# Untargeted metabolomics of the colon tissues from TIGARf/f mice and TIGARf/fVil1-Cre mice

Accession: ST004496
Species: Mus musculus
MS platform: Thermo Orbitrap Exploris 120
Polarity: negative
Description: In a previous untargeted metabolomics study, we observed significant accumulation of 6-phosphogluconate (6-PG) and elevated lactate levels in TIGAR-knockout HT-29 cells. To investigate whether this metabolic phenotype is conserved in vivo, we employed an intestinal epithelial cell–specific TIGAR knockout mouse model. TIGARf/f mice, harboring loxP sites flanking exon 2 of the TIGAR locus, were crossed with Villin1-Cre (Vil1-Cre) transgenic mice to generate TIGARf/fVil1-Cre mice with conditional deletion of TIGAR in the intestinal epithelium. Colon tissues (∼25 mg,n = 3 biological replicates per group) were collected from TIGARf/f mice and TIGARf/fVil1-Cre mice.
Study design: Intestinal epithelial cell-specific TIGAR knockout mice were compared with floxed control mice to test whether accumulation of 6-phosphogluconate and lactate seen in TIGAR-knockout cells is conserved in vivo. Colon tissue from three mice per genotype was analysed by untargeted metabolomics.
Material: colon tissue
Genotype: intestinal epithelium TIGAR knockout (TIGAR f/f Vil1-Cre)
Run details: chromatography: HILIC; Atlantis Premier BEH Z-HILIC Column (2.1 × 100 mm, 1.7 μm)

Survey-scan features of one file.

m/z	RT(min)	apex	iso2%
92.9280	3.53	7.3e6	-
94.9251	3.53	5.1e6	-
89.0244	3.53	4.1e7	-
162.8424	3.53	4.0e6	-
163.8403	3.54	9.4e6	-
165.8373	3.54	9.3e6	-
134.8947	3.54	1.5e7	-
215.0328	3.54	1.3e7	-
146.0459	3.54	1.0e7	-
239.0773	3.54	9.4e6	-
182.9301	3.54	5.2e6	47
226.9964	3.54	5.0e6	-
149.0456	3.54	4.7e6	-
116.0354	3.54	4.4e6	-
89.0244	3.55	4.0e7	-
89.0244	3.55	4.0e7	-
89.0244	3.56	3.8e7	-
89.0244	3.58	3.6e7	-
128.0354	3.58	1.1e7	-
89.0244	3.59	3.2e7	-
111.0200	3.64	6.3e6	-
89.0244	3.65	2.7e7	-
128.0354	3.67	6.9e6	-
89.0244	3.68	2.9e7	-
141.0170	3.68	6.0e6	-
156.9908	3.72	9.6e7	-
158.9889	3.73	9.9e6	-
353.9476	3.75	8.3e6	-
157.9941	3.75	7.7e6	8
202.0788	3.76	3.9e6	-
646.8757	3.76	4.1e7	44
548.8988	3.76	3.6e7	34
744.8529	3.76	2.5e7	49
157.9942	3.76	7.5e6	8
940.8063	3.76	5.8e6	73
842.8295	3.77	1.3e7	65
156.9908	3.77	1.7e8	8
352.9442	3.77	9.0e7	-
450.9215	3.77	6.1e7	27
254.9679	3.77	3.6e7	15
354.9424	3.78	2.0e7	-
89.0244	3.82	6.6e6	-
141.0169	3.83	7.7e6	-
89.0244	3.84	6.6e6	-
141.0169	3.85	7.9e6	-
89.0244	3.85	6.3e6	-
89.0244	3.91	6.6e6	-
179.0561	3.92	2.4e7	1
89.0244	3.92	7.2e6	-
167.0210	3.92	4.7e6	-
124.0074	3.94	6.0e6	-
130.0510	3.95	9.2e6	-
124.0074	3.96	4.0e7	-
173.0932	3.96	6.0e6	-
145.0143	3.97	1.5e7	-
286.9779	3.97	9.0e6	-
71.0139	3.99	4.4e6	-
145.0143	3.99	2.7e7	-
167.0210	4.01	3.0e7	1
88.0404	4.01	3.4e7	-
79.9573	4.01	1.3e7	-
89.0244	4.02	6.2e6	-
124.0074	4.03	4.9e8	-
88.0404	4.04	7.4e7	-
79.9573	4.04	1.6e7	-
124.0074	4.04	6.1e8	-
88.0404	4.05	8.7e7	-
249.0220	4.06	2.3e7	11
79.9573	4.06	1.8e7	-
125.0107	4.06	1.3e7	-
499.0511	4.06	1.2e7	18
126.0116	4.06	4.2e6	-
126.0032	4.06	2.8e7	-
374.0361	4.06	7.4e6	14
125.0068	4.06	5.2e6	-
202.0788	4.06	4.1e6	-
71.0139	4.06	5.1e6	-
115.0037	4.06	4.5e6	-
88.0404	4.07	9.6e7	1
79.9573	4.07	1.5e7	-
88.0403	4.07	8.3e7	-
112.0517	4.08	4.8e6	-
79.9573	4.08	9.6e6	-
124.0074	4.09	2.5e8	2
165.0404	4.09	5.0e7	1
74.0247	4.09	9.8e6	-
179.0561	4.09	8.2e6	-
112.0517	4.09	5.9e6	-
118.0510	4.10	4.3e7	-
74.0247	4.10	2.0e7	-
89.0244	4.10	9.1e6	-
271.0040	4.10	5.3e6	-
135.0299	4.10	1.7e7	1
74.0247	4.11	2.2e7	1
118.0510	4.12	4.7e7	1
74.0248	4.12	2.0e7	1
135.0299	4.12	1.7e7	-
265.0476	4.12	7.8e6	6
276.0700	4.12	6.2e6	-
259.0911	4.13	6.5e7	1
124.0074	4.13	2.1e7	-
203.0285	4.13	8.3e6	-
275.0651	4.13	4.7e6	-
89.0244	4.14	8.3e6	-
200.0540	4.14	1.3e7	-
446.0629	4.14	5.2e6	-
364.0596	4.14	3.8e6	-
528.0662	4.14	3.8e6	-
141.0169	4.15	2.1e8	-
649.0092	4.15	5.8e6	-
610.0693	4.15	3.8e6	-
89.0244	4.15	9.0e6	-
567.0063	4.15	4.9e6	-
731.0123	4.15	3.8e6	-
135.0300	4.15	5.4e6	-
1043.0498	4.16	5.6e6	-
203.0866	4.16	4.7e6	-
389.0299	4.16	4.6e6	-
141.0169	4.17	3.4e8	1
223.0200	4.17	1.1e8	-
70.3376	4.17	5.7e6	-
307.0271	4.17	3.9e6	-
879.0442	4.17	2.1e7	8
202.0788	4.17	8.5e6	-
551.0321	4.18	1.8e8	3
469.0289	4.18	1.6e8	3
633.0352	4.18	1.4e8	4
715.0383	4.18	1.0e8	5
797.0414	4.18	4.0e7	8
961.0470	4.18	1.4e7	8
79.4492	4.18	5.1e6	-
387.0256	4.18	1.9e8	-
135.0299	4.18	3.9e6	-
305.0231	4.19	2.1e8	-
190.0155	4.19	6.1e6	-
89.0244	4.19	4.3e6	-
224.0233	4.19	7.8e6	-
142.0203	4.20	1.5e7	-
190.0155	4.22	1.7e7	-
142.0203	4.22	1.3e7	-
436.0244	4.22	1.2e7	-
846.0397	4.22	4.3e6	-
600.0309	4.23	1.2e7	4
518.0276	4.23	1.2e7	5
354.0211	4.23	1.1e7	4
682.0338	4.23	1.0e7	-
272.0186	4.23	5.3e6	-
108.0125	4.23	2.3e7	5
141.0169	4.24	3.0e8	-
190.0155	4.24	1.7e7	-
764.0368	4.24	8.2e6	-
89.0244	4.24	4.4e6	-
241.0929	4.27	6.7e6	-
181.0288	4.27	5.7e6	-
142.0203	4.32	4.8e6	-
112.0517	4.32	4.5e6	-
201.0255	4.34	4.0e6	-
88.0404	4.35	5.1e6	-
89.0244	4.37	4.6e6	-
321.0827	4.38	2.1e7	2
89.0244	4.38	5.3e6	-
74.0247	4.40	6.3e6	-
89.0244	4.41	6.1e6	-
115.0037	4.41	1.4e7	-
179.0561	4.41	7.2e6	1
71.0139	4.41	3.9e6	-
115.0037	4.42	2.0e7	-
195.0510	4.42	1.6e7	2
89.0244	4.42	5.8e6	-
87.0088	4.43	7.3e6	-
115.0037	4.43	6.2e7	-
142.9986	4.43	3.8e6	-
71.0139	4.44	1.3e7	-
176.0281	4.44	2.6e7	-
74.0248	4.44	2.0e7	-
88.0404	4.44	4.6e6	-
116.0070	4.45	4.9e6	-
74.0247	4.46	2.4e7	1
87.0087	4.46	1.7e7	-
89.0244	4.46	5.0e6	-
71.0139	4.47	2.1e7	-
127.0513	4.47	8.9e6	-
113.0245	4.47	4.1e6	-
175.0247	4.47	5.5e8	1
115.0037	4.47	1.2e8	1
87.0087	4.47	1.9e7	-
116.0071	4.47	5.5e6	-
101.0244	4.47	4.0e6	-
88.0404	4.47	4.4e6	-
202.0788	4.47	4.2e6	-
245.0431	4.48	2.2e7	-
359.0421	4.49	5.2e6	-
89.0244	4.49	4.7e6	-
165.0404	4.49	4.3e6	-
113.0245	4.49	3.9e6	-
128.0353	4.50	4.0e6	-
128.0353	4.51	4.9e6	-
146.0652	4.51	4.2e6	-
145.0619	4.52	7.7e7	-
115.0038	4.52	4.8e7	-
